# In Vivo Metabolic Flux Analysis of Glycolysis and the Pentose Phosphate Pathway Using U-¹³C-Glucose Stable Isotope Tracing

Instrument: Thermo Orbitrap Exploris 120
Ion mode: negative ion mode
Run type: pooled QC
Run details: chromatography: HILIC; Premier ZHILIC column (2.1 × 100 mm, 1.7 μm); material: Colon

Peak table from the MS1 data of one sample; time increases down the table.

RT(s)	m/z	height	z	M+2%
158	219.0331	1.8e5	-	-
158	236.1053	1.6e5	-	-
158	399.1507	1.4e5	-	-
158	256.0593	4.6e5	-	-
158	464.1619	2.6e5	-	-
158	235.0450	1.9e5	-	-
158	112.9881	1.6e5	-	-
159	142.9986	6.7e5	-	-
159	80.0016	3.7e5	-	-
159	96.0203	3.1e5	-	-
159	697.2879	2.5e5	1	-
159	119.0237	2.5e5	-	-
159	121.0155	2.2e5	-	-
159	144.0316	2.2e5	-	-
159	133.0268	2.2e5	-	-
159	253.2173	1.6e5	-	-
160	175.0248	1.3e6	-	-
160	78.9188	5.6e5	-	-
160	80.9168	5.3e5	-	-
160	115.0036	2.5e5	-	-
160	698.3713	1.8e5	-	-
160	667.2776	1.3e5	-	-
160	145.0143	1.3e5	-	-
160	134.0472	2.1e5	-	-
161	171.9469	7.1e5	-	-
161	231.0360	4.2e5	1	-
161	247.0459	3.0e5	-	-
161	247.0136	2.9e5	-	-
161	171.0274	2.7e5	-	-
161	226.0123	1.4e5	-	-
161	345.0957	4.1e5	1	31
161	223.0393	4.0e5	-	-
161	343.0370	1.8e5	-	-
161	205.9631	1.3e5	-	-
162	222.0983	8.5e5	1	-
162	258.0749	6.1e5	1	33
162	157.0619	2.2e5	-	-
162	184.0727	1.5e5	-	-
162	204.9652	1.2e5	-	-
163	241.0466	2.0e5	1	-
